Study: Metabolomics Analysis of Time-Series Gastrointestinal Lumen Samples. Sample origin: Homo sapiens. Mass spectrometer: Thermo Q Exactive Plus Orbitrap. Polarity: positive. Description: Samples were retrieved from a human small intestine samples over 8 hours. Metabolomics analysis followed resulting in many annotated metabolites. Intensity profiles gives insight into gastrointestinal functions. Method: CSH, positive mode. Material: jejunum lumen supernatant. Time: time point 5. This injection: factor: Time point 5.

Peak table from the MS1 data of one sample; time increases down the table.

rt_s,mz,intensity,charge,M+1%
72,130.3336,3.2e5,-,-
72,214.1511,2.8e5,-,-
72,269.2485,2.1e5,-,-
72,1039.6772,1.9e5,-,-
72,214.0713,1.9e5,-,-
72,502.3306,1.7e5,-,-
72,135.5784,1.2e5,-,-
72,280.2646,1.2e5,-,-
72,626.2771,1.2e5,-,-
72,341.2892,1.0e5,-,-
72,159.0272,1.0e5,-,-
72,398.3280,4.9e5,1,35
72,538.4597,1.5e5,-,-
72,304.1793,1.5e5,-,-
72,228.1058,1.4e5,-,-
72,397.2962,1.0e5,-,-
73,500.2768,4.8e5,1,33
73,584.2295,1.1e5,-,-
73,149.0239,6.5e5,1,10
73,324.2182,5.1e5,1,22
73,279.1602,4.9e5,1,12
73,522.2589,2.5e5,-,-
73,502.3757,2.3e5,1,29
73,546.4023,1.7e5,1,52
73,140.0687,1.1e5,-,-
73,239.1497,1.0e5,-,-
73,590.4287,1.0e5,-,-
74,458.3500,2.1e5,-,-
74,399.2523,1.7e5,-,-
74,214.1129,1.1e5,-,-
74,301.1421,2.0e5,-,-
75,198.1774,2.3e5,-,-
75,196.1811,1.7e5,-,-
75,125.1078,1.3e5,-,-
75,198.1965,1.1e5,-,-
75,258.2802,5.8e5,1,15
75,214.1481,4.6e5,1,7
75,214.1095,2.0e5,-,-
75,242.1218,1.8e5,-,-
75,188.0554,1.7e5,-,-
